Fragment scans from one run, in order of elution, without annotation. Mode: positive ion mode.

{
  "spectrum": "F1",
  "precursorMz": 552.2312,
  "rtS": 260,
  "mz": [144.0793, 149.1232, 161.1322, 175.1574, 178.1075, 263.0943, 389.1039, 393.2352, 395.2244, 396.2233, 407.0629, 413.1518, 413.2374, 414.2407, 431.2471, 432.2444, 478.1325, 493.1959, 495.1862, 511.2060, 512.2057, 513.2111, 518.8080, 529.2167, 530.2241, 531.2170, 544.7590, 549.3673],
  "abundance": [4, 4, 6, 4, 4, 4, 4, 4, 12, 4, 6, 4, 33, 13, 25, 8, 4, 27, 7, 46, 10, 6, 4, 100, 28, 9, 4, 6]
}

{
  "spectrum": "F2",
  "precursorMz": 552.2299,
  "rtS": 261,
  "mz": [136.9287, 201.1697, 233.0798, 247.1084, 270.1796, 272.9943, 283.1211, 287.1397, 305.1415, 395.2254, 396.2402, 413.2353, 414.2348, 431.2427, 432.2566, 433.2480, 447.2456, 449.2570, 493.1962, 494.1980, 495.1987, 511.2026, 512.2039, 513.1965, 529.2142, 530.2188, 531.2142, 547.2407],
  "abundance": [5, 6, 4, 4, 4, 7, 5, 4, 4, 16, 9, 56, 5, 21, 9, 6, 4, 12, 25, 4, 5, 25, 15, 4, 100, 23, 7, 4]
}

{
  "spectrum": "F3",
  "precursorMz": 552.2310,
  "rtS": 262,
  "mz": [119.0874, 135.1182, 136.9242, 163.1485, 251.0974, 255.1009, 265.1108, 281.1095, 363.0799, 395.2221, 396.2342, 413.2398, 414.2432, 429.1276, 431.2460, 432.2484, 433.2380, 449.2552, 493.2001, 494.1970, 511.2035, 512.2177, 513.2017, 529.2166, 530.2191, 531.2086, 547.2296, 549.3281],
  "abundance": [6, 8, 6, 7, 7, 5, 5, 4, 4, 13, 5, 63, 14, 5, 25, 7, 6, 12, 22, 7, 54, 7, 9, 100, 32, 8, 6, 5]
}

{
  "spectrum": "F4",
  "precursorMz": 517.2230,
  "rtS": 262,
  "mz": [95.0875, 119.0826, 142.8743, 142.9382, 144.9355, 159.0964, 160.0013, 164.9195, 185.0570, 192.8805, 197.1310, 199.0077, 202.9982, 233.0785, 257.2316, 275.0068, 279.1555, 357.2783, 369.1913, 379.0701, 407.9778, 413.1447, 433.2574, 479.0328, 484.0070, 507.6916, 514.4035, 517.2175],
  "abundance": [6, 6, 6, 100, 4, 4, 4, 4, 7, 5, 4, 4, 5, 5, 4, 6, 4, 10, 4, 5, 4, 5, 4, 4, 6, 5, 6, 39]
}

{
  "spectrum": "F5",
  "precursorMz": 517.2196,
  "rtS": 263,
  "mz": [128.0647, 142.9386, 143.9395, 160.9514, 167.0791, 181.1232, 223.0234, 227.0134, 232.1296, 245.1129, 255.1703, 337.1035, 349.1439, 357.2271, 378.2064, 425.0347, 430.1053, 433.1652, 435.2406, 440.6889, 446.1789, 447.1280, 449.2896, 456.9977, 494.0500, 498.2279, 514.3058, 517.2205],
  "abundance": [6, 100, 5, 7, 7, 6, 6, 6, 8, 6, 7, 9, 7, 5, 8, 6, 9, 12, 7, 6, 9, 6, 9, 10, 7, 6, 11, 69]
}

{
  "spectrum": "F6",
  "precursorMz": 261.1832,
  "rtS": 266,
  "mz": [109.1008, 117.9973, 149.0995, 153.0759, 159.0040, 173.1084, 179.0564, 198.1087, 200.1138, 202.9560, 212.1379, 220.0321, 220.9242, 221.1032, 230.1479, 231.0745, 236.9834, 237.0335, 238.1323, 239.1479, 245.1754, 248.1575, 249.1037, 250.1561, 257.1606, 258.1626, 259.1387, 261.1831],
  "abundance": [5, 4, 6, 5, 4, 4, 4, 4, 8, 5, 6, 5, 5, 3, 11, 3, 6, 3, 5, 20, 3, 23, 4, 5, 19, 4, 7, 100]
}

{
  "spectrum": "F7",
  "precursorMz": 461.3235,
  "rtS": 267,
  "mz": [155.0733, 185.1337, 195.1010, 199.1818, 235.1020, 262.1879, 287.1272, 311.0683, 342.2072, 344.1930, 349.1328, 361.2896, 368.1088, 369.2486, 380.6748, 383.2310, 385.3358, 396.6620, 407.2366, 409.2744, 411.7209, 416.0191, 423.3399, 425.8112, 444.7105, 457.2738, 459.3007, 461.3248],
  "abundance": [5, 4, 3, 3, 4, 4, 4, 4, 5, 4, 4, 4, 4, 5, 4, 4, 4, 4, 4, 4, 5, 4, 4, 6, 4, 4, 6, 100]
}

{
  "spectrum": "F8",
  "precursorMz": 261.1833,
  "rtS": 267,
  "mz": [84.9583, 113.0954, 129.0374, 130.0484, 133.0167, 135.1198, 137.1255, 145.9924, 162.0104, 185.1454, 192.1358, 202.1167, 204.1188, 204.8696, 215.0215, 221.1372, 226.9928, 230.1404, 239.1498, 240.1535, 248.1585, 249.1542, 256.9336, 257.1292, 257.1591, 258.1512, 259.1606, 261.1817],
  "abundance": [4, 4, 4, 4, 4, 4, 4, 4, 3, 6, 4, 4, 4, 6, 5, 9, 3, 4, 9, 4, 17, 4, 4, 4, 12, 3, 6, 100]
}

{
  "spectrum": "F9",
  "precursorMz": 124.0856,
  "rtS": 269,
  "mz": [83.0602, 124.0881],
  "abundance": [5, 100]
}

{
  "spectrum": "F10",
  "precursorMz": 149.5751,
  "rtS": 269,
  "mz": [81.0722, 105.0345, 110.0057, 126.0321, 131.9803, 132.0013, 134.0680, 147.0282],
  "abundance": [21, 100, 20, 23, 47, 18, 20, 31]
}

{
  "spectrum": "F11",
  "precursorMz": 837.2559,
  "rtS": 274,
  "mz": [163.1474, 173.1322, 258.1748, 297.0735, 337.2536, 377.8017, 418.0297, 431.2797, 447.7515, 452.2052, 455.2757, 465.0124, 470.9372, 474.1467, 481.0934, 543.1797, 547.8134, 560.6646, 567.0731, 583.1724, 590.3299, 609.7764, 615.1877, 657.1107, 668.1157, 721.5090, 758.0002, 837.2577],
  "abundance": [9, 10, 8, 9, 8, 10, 9, 10, 12, 8, 8, 12, 9, 11, 9, 8, 8, 8, 9, 10, 8, 9, 8, 10, 9, 10, 8, 100]
}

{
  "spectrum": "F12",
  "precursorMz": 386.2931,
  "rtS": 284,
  "mz": [85.0301, 95.0886, 129.0876, 136.9214, 149.0241, 154.1594, 161.1213, 166.1543, 185.1757, 189.0251, 203.1129, 223.1725, 241.0149, 262.9753, 271.1085, 301.1246, 303.0663, 310.0029, 323.0164, 325.1480, 327.2126, 351.2458, 351.9935, 367.3310, 371.1371, 375.2237, 384.2246, 384.2625],
  "abundance": [70, 60, 60, 42, 68, 68, 38, 52, 58, 42, 38, 54, 40, 38, 40, 44, 40, 48, 58, 100, 58, 44, 40, 46, 50, 52, 38, 92]
}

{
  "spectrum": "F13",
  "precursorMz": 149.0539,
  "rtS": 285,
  "mz": [105.0318, 106.0458, 130.0881, 139.0161, 141.1307],
  "abundance": [100, 37, 33, 47, 40]
}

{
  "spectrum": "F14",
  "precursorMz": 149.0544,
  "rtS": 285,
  "mz": [80.0506, 95.0493, 105.0463],
  "abundance": [100, 64, 89]
}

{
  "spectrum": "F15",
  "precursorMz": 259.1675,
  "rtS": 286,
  "mz": [85.0267, 86.8855, 119.0484, 142.1264, 144.1039, 145.1041, 149.0993, 162.1108, 163.1085, 167.1135, 178.1674, 179.0027, 189.1613, 194.9784, 219.0240, 228.1301, 229.9304, 240.2366, 240.2703, 250.0507, 259.1647],
  "abundance": [8, 7, 4, 4, 5, 5, 6, 5, 8, 5, 6, 5, 4, 5, 8, 8, 5, 7, 10, 9, 100]
}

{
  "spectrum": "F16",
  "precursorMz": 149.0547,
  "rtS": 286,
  "mz": [100.0452, 105.0351, 131.0513],
  "abundance": [27, 100, 22]
}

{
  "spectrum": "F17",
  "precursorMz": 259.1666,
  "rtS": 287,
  "mz": [87.0801, 105.0357, 107.0481, 109.0696, 115.9816, 123.0827, 134.1068, 145.1041, 148.0936, 153.9938, 158.0739, 159.1170, 162.1178, 171.1127, 175.9925, 182.9974, 186.1029, 207.0316, 212.9992, 214.9256, 229.1193, 240.2191, 240.2675, 241.2713, 255.1264, 256.1604, 259.1677],
  "abundance": [6, 4, 5, 4, 4, 4, 5, 3, 4, 4, 4, 4, 4, 4, 5, 3, 5, 4, 4, 5, 9, 3, 17, 3, 3, 8, 100]
}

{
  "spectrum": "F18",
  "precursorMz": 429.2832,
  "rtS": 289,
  "mz": [129.0558, 172.1149, 173.1410, 189.1543, 195.1120, 203.9824, 224.0517, 224.1320, 229.0493, 243.0361, 255.1232, 260.9360, 265.0494, 275.1501, 275.9566, 287.2185, 296.2160, 298.8965, 365.0511, 367.0213, 369.1286, 386.2428, 391.2447, 413.2198, 413.3087, 426.4898, 427.1068, 429.2789],
  "abundance": [7, 5, 7, 5, 7, 9, 8, 8, 7, 6, 6, 7, 7, 7, 7, 7, 12, 9, 8, 7, 6, 6, 6, 8, 19, 8, 8, 100]
}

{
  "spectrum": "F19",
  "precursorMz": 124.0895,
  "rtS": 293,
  "mz": [83.0592, 84.9580, 107.0633, 112.0211, 124.0873],
  "abundance": [13, 4, 5, 6, 100]
}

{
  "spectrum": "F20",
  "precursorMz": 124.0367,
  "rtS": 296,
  "mz": [84.0549, 108.0819, 124.0370],
  "abundance": [39, 39, 100]
}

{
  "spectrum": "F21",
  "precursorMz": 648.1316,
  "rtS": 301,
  "mz": [117.9852, 165.0813, 288.0588, 303.3735, 310.0533, 327.0689, 333.2106, 336.9873, 337.1067, 338.1095, 346.0053, 346.0331, 347.0331, 348.0290, 350.0421, 385.1473, 410.3366, 454.0439, 454.0932, 455.0880, 456.0311, 456.0858, 457.0787, 458.0799, 461.1144, 627.2643, 644.9994, 648.1356],
  "abundance": [11, 10, 16, 11, 10, 17, 14, 12, 100, 20, 16, 45, 21, 18, 11, 13, 12, 13, 70, 34, 17, 79, 13, 19, 12, 10, 11, 51]
}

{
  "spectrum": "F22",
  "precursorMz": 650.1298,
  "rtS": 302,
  "mz": [119.0897, 276.0963, 310.0622, 311.0665, 327.0823, 328.0793, 336.0405, 337.1066, 338.1093, 346.0303, 347.0325, 348.0314, 349.0423, 355.1722, 360.0368, 361.0430, 376.0712, 398.0341, 421.1691, 437.1892, 447.2516, 454.0910, 455.0939, 456.0877, 457.0906, 458.0788, 648.1318, 650.1353],
  "abundance": [6, 12, 7, 6, 16, 7, 7, 58, 12, 56, 19, 23, 7, 7, 7, 7, 8, 6, 8, 9, 6, 96, 33, 100, 28, 32, 72, 58]
}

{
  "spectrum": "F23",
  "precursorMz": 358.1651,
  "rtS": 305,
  "mz": [81.0699, 97.0267, 107.0836, 110.1041, 133.1078, 146.0029, 147.0139, 155.0275, 156.0395, 163.1462, 169.1021, 175.0362, 177.0053, 186.1068, 189.0011, 191.0406, 195.0140, 200.9928, 218.0371, 223.0144, 238.1236, 250.9078, 271.0395, 277.1376, 293.0603, 348.7523, 356.2920, 358.1649],
  "abundance": [6, 7, 7, 5, 5, 9, 5, 5, 11, 6, 6, 7, 15, 5, 9, 6, 6, 6, 6, 6, 6, 6, 5, 14, 6, 5, 9, 100]
}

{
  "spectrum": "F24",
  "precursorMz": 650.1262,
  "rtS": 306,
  "mz": [130.9984, 276.0926, 296.6743, 311.0605, 311.1436, 327.0818, 328.0877, 329.0789, 337.1046, 338.1056, 341.0926, 346.0319, 347.0332, 348.0303, 349.0385, 363.0551, 378.0709, 383.0101, 385.0360, 454.0877, 455.0486, 455.0973, 456.0887, 457.0916, 458.0800, 459.0875, 648.1309, 650.1332],
  "abundance": [6, 18, 5, 9, 5, 22, 6, 6, 47, 15, 7, 40, 18, 42, 7, 6, 5, 5, 5, 100, 7, 21, 75, 21, 20, 9, 41, 42]
}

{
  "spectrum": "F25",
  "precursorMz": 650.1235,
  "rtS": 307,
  "mz": [178.9406, 276.0951, 327.0901, 337.1037, 338.1071, 340.0740, 346.0321, 347.0369, 348.0280, 350.0382, 362.0512, 377.0700, 383.0194, 383.1483, 384.1473, 454.0085, 454.0885, 455.0911, 456.0899, 457.0874, 458.0847, 458.1288, 459.0873, 472.0891, 626.1504, 648.0786, 648.1284, 650.1268],
  "abundance": [5, 19, 16, 71, 8, 6, 37, 18, 48, 13, 5, 6, 6, 14, 6, 6, 86, 25, 100, 23, 31, 5, 7, 6, 5, 6, 38, 37]
}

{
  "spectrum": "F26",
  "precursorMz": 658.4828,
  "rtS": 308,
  "mz": [77.0525, 99.0793, 116.0728, 117.0901, 118.0970, 135.1000, 159.1447, 175.1340, 203.1159, 203.9734, 222.1212, 233.1756, 234.1727, 291.2204, 310.2629, 349.2679, 350.2620, 365.4134, 371.0830, 404.1995, 445.8928, 458.9331, 483.3731, 505.2213, 524.4986, 554.4572, 599.4348, 656.1183],
  "abundance": [7, 9, 6, 100, 5, 10, 6, 70, 6, 7, 5, 37, 9, 22, 7, 17, 6, 5, 7, 5, 6, 5, 5, 6, 5, 6, 7, 6]
}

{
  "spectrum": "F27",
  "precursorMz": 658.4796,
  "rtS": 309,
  "mz": [115.0753, 117.0914, 135.1047, 142.9424, 161.0191, 175.1350, 176.1396, 187.0744, 210.1270, 231.1538, 233.1535, 233.1751, 235.1770, 245.0242, 251.1818, 291.2140, 302.9670, 304.1117, 349.2538, 349.7659, 350.2648, 384.9143, 399.0549, 407.3041, 589.6181, 614.3206, 625.3047, 649.7638],
  "abundance": [10, 100, 8, 11, 9, 83, 10, 8, 8, 9, 16, 47, 14, 10, 19, 29, 9, 11, 16, 13, 8, 16, 13, 22, 8, 8, 9, 9]
}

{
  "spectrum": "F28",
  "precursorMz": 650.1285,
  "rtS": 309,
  "mz": [134.8587, 254.9573, 276.0899, 277.0993, 291.1009, 327.0797, 328.0815, 337.0634, 337.1045, 338.1106, 341.0950, 346.0312, 347.0310, 348.0271, 349.0353, 350.0261, 383.1494, 419.1234, 454.0382, 454.0934, 455.0953, 456.0872, 457.0908, 458.0894, 459.0871, 648.1292, 648.4580, 650.1323],
  "abundance": [5, 5, 8, 10, 5, 17, 10, 6, 58, 14, 9, 54, 12, 24, 5, 6, 9, 5, 7, 100, 21, 73, 35, 32, 8, 62, 5, 66]
}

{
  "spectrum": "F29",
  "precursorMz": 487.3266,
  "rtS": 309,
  "mz": [85.0302, 126.0614, 157.1243, 161.1339, 162.1117, 163.1048, 195.0333, 197.0223, 210.9470, 242.9494, 266.9276, 276.0907, 286.9865, 306.8978, 313.2769, 325.2031, 369.2745, 381.0013, 383.1479, 384.2332, 391.9157, 418.9044, 432.5235, 445.2748, 449.0468, 470.0839, 484.3047, 487.3276],
  "abundance": [6, 6, 7, 7, 13, 8, 6, 5, 8, 8, 7, 7, 5, 8, 7, 5, 7, 9, 6, 7, 8, 5, 6, 14, 5, 6, 9, 100]
}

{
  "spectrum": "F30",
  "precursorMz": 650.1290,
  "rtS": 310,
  "mz": [276.0975, 292.1165, 299.0578, 327.0819, 328.0847, 329.0820, 337.1055, 337.1621, 338.1072, 340.0887, 346.0323, 347.0343, 348.0324, 349.0308, 350.0258, 365.0519, 383.1433, 420.1088, 454.0320, 454.0914, 455.0903, 456.0869, 457.0917, 458.0892, 459.0817, 648.1307, 648.4188, 650.1248],
  "abundance": [6, 5, 4, 10, 6, 13, 47, 5, 10, 7, 52, 19, 38, 6, 5, 5, 9, 6, 9, 75, 32, 100, 24, 23, 4, 69, 5, 54]
}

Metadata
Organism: Homo sapiens
MS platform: impact
Preparation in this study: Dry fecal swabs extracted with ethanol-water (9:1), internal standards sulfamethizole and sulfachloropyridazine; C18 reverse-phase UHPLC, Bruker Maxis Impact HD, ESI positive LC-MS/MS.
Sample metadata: material: feces; extract: ethanol-water (9:1); time: day 18; method: C18 reverse phase, ESI positive, Maxis Impact HD; clinical group: healthy
Dataset: Malawi Legume Study
